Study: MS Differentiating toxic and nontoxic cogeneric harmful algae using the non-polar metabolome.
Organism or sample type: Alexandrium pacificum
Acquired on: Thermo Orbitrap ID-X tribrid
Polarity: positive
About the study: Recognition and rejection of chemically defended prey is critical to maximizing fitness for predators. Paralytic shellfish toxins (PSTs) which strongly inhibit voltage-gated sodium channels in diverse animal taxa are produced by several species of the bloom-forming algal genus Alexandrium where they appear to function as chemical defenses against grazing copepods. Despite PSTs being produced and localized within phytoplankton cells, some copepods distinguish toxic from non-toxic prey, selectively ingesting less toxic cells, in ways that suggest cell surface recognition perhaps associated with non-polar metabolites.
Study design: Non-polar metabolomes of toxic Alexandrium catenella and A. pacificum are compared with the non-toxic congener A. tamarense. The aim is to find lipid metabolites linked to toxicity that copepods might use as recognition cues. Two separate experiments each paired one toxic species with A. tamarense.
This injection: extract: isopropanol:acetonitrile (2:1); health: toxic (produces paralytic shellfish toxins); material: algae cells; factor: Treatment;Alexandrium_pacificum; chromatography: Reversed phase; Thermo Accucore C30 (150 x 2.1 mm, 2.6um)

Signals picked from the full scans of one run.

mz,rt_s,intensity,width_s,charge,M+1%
656.582,243,1.8e6,6,1,48
575.503,243,1.6e6,4,1,33
632.493,243,1.4e6,5,-,-
744.562,243,1.3e6,3,1,53
606.509,243,1.1e6,5,1,37
656.525,243,1.1e6,5,1,64
760.557,243,1.1e6,8,1,45
754.583,243,8.2e5,3,1,52
661.523,243,7.1e5,3,-,-
604.515,243,6.2e5,2,-,-
763.551,243,5.9e5,4,1,47
675.534,243,2.7e6,3,1,43
658.508,243,2.2e6,3,1,40
631.491,243,1.5e6,9,-,-
808.651,243,1.3e6,3,1,49
913.586,243,1.1e6,2,1,33
641.497,243,7.5e5,6,-,-
590.478,243,7.5e5,5,1,42
852.635,244,9.0e5,5,1,61
640.494,245,1.3e6,6,-,-
817.510,245,2.2e6,5,1,44
1194.818,245,1.3e6,4,1,69
1641.130,245,1.1e6,4,1,101
1607.076,245,7.9e5,4,1,104
604.494,246,2.2e6,4,1,35
752.604,246,1.2e6,4,1,42
840.582,246,8.7e5,9,1,45
532.436,246,7.4e5,4,1,30
538.556,246,5.7e5,6,1,37
654.567,247,4.0e6,7,1,40
674.536,247,2.6e6,5,1,45
591.498,247,1.2e6,5,1,43
1111.938,247,7.9e5,3,1,92
702.567,247,6.5e5,6,1,43
564.462,247,5.6e5,4,-,-
609.509,247,2.7e6,6,1,46
1499.047,247,2.1e6,3,1,93
696.614,247,1.4e6,8,1,62
385.274,247,1.1e6,4,1,32
648.520,247,1.0e6,10,1,45
710.629,247,6.6e5,7,1,56
375.253,247,6.0e5,10,1,36
448.451,247,5.8e5,4,-,-
834.667,247,5.6e5,4,1,44
687.499,248,4.0e6,4,1,52
451.462,248,2.0e6,4,1,31
359.258,248,1.5e6,4,1,31
669.488,248,1.4e6,4,1,45
924.692,248,7.6e5,7,-,-
608.598,248,5.6e5,7,1,46
1505.006,248,5.5e5,3,-,-
731.536,248,1.7e6,6,1,67
1395.971,248,1.3e6,5,1,103
780.562,249,1.0e6,3,1,48
725.454,249,9.0e5,4,1,57
949.569,249,7.4e5,5,1,89
716.525,249,7.3e5,4,1,52
794.578,249,2.4e6,4,-,-
752.544,249,1.2e6,4,1,53
588.499,249,1.2e6,4,1,59
367.336,249,7.0e5,4,1,28
613.483,250,1.2e6,3,1,41
778.547,250,9.8e5,4,1,61
1321.955,250,6.9e5,3,1,78
1482.065,250,6.1e5,3,1,90
436.342,250,9.8e5,17,-,-
764.523,250,9.3e5,3,1,39
652.551,250,8.3e5,6,-,-
692.525,250,7.3e5,4,1,53
800.529,251,8.3e5,4,1,47
930.646,252,2.1e6,5,1,55
1014.739,252,1.0e6,4,1,62
764.625,252,1.0e6,4,1,41
790.539,252,8.4e5,5,1,61
1000.724,252,1.6e6,4,1,68
628.494,253,3.3e6,6,1,39
512.551,253,2.2e6,4,1,37
602.478,253,2.1e6,6,1,37
958.677,253,1.4e6,4,1,57
526.567,253,1.3e6,4,1,40
780.596,253,7.2e5,4,1,42
700.551,253,6.7e5,6,-,-
633.449,253,6.5e5,4,1,57
826.619,253,5.7e5,8,1,52
766.583,253,1.0e6,5,-,-
635.465,254,2.8e6,7,1,35
560.467,254,6.5e5,5,1,48
658.541,254,1.7e6,8,1,51
632.516,254,1.5e6,5,-,-
576.499,254,1.3e6,5,1,45
764.544,254,8.7e5,6,1,55
679.491,254,7.5e5,19,-,-
636.520,255,1.4e6,6,1,38
1297.956,255,6.2e5,4,1,114
767.586,255,5.7e5,4,-,-
609.449,255,2.8e6,5,1,42
714.588,255,1.7e6,6,1,44
625.552,255,1.5e6,5,1,43
790.640,255,5.5e5,5,1,45
802.619,256,1.4e6,6,1,60
632.525,256,1.4e6,6,-,-
645.488,256,2.3e6,4,1,56
587.467,256,1.2e6,4,-,-
451.462,256,8.1e5,5,-,-
648.520,256,6.7e5,4,1,36
775.533,257,4.0e6,4,1,51
1347.971,257,3.7e6,4,1,104
335.258,257,3.3e6,4,1,28
707.536,257,2.2e6,6,1,43
784.630,257,1.6e6,4,1,53
701.454,257,1.5e6,6,1,56
1271.940,257,1.3e6,4,1,111
638.608,257,9.1e5,4,1,46
173.449,257,8.0e5,4,-,-
753.468,257,6.3e5,6,1,53
1343.016,257,6.0e5,3,1,103
798.609,257,5.9e5,6,1,59
724.532,257,5.9e5,4,1,65
653.475,257,5.7e5,10,-,-
690.507,258,3.8e6,4,1,36
810.573,258,2.2e6,4,1,44
778.560,258,6.0e5,4,1,72
970.682,258,4.3e6,4,1,55
768.635,259,2.3e6,4,1,45
827.599,259,1.0e6,4,1,42
975.638,259,7.3e5,4,-,-
651.567,259,3.9e6,7,1,39
1352.041,259,7.8e5,3,1,106
694.505,260,9.5e5,3,-,-
602.515,260,8.3e5,4,1,55
633.524,261,8.1e5,4,-,-
675.571,261,7.2e5,4,1,36
1397.987,261,5.9e5,2,1,114
828.635,261,2.3e6,3,1,59
588.466,261,1.8e6,4,1,38
1402.056,262,1.5e6,3,1,71
718.541,262,1.3e6,4,1,43
720.599,262,7.2e5,4,1,52
439.462,262,6.2e5,4,-,-
677.583,263,2.4e6,4,1,37
707.544,263,1.9e6,4,-,-
534.452,263,8.6e5,7,-,-
604.530,263,6.6e5,3,1,31
708.520,263,5.6e5,4,1,56
1448.003,263,4.0e6,4,1,96
695.504,263,2.6e6,4,1,55
751.470,263,1.6e6,8,1,66
738.505,263,6.9e5,9,-,-
757.552,264,4.3e6,5,1,46
579.510,264,8.7e5,5,-,-
762.573,264,7.6e5,5,1,45
803.483,264,6.6e5,6,1,47
756.556,264,6.3e5,4,-,-
736.188,264,5.6e5,4,-,-
311.237,264,5.6e5,4,-,-
724.960,264,5.6e5,4,-,-
706.541,264,3.9e6,5,-,-
894.682,264,3.3e6,4,1,62
1443.048,264,2.4e6,3,1,107
674.536,264,1.3e6,6,1,49
800.619,264,1.2e6,5,1,65
814.635,264,1.1e6,6,1,68
698.539,264,6.5e5,7,1,34
774.547,264,6.3e5,5,-,-
786.603,264,5.9e5,5,-,-
535.455,264,5.5e5,8,-,-
715.566,265,1.3e6,6,1,58
392.288,265,7.5e5,16,-,-
173.449,265,7.2e5,14,-,-
642.509,265,5.7e5,4,1,53
958.676,265,5.6e5,4,-,-
545.456,265,3.2e6,2,1,40
614.481,265,2.1e6,4,1,33
1303.021,265,1.4e6,4,1,93
540.535,265,6.6e5,7,-,-
509.504,265,6.2e5,4,-,-
563.467,266,3.5e6,6,1,36
605.525,266,2.3e6,9,-,-
608.525,266,2.1e6,4,1,42
1297.956,266,1.9e6,6,-,-
592.650,266,1.5e6,4,1,44
677.619,266,1.1e6,4,1,34
1299.962,266,9.9e5,6,1,49
691.635,266,6.1e5,4,1,52
746.614,266,6.1e5,4,-,-
1325.003,266,1.6e6,4,1,102
1002.739,266,1.5e6,5,1,79
635.572,266,1.1e6,3,1,30
960.692,266,9.1e5,4,1,76
338.342,266,5.6e5,11,-,-
761.677,267,3.6e6,6,1,49
1016.755,267,8.9e5,4,1,78
594.509,267,6.7e5,6,1,47
701.586,267,5.6e5,5,-,-
1147.909,268,2.8e6,4,1,80
1298.959,268,1.6e6,6,-,-
1180.021,268,1.6e6,3,1,95
606.529,268,1.3e6,9,-,-
627.507,268,8.8e5,7,1,47
1072.699,268,8.3e5,7,1,65
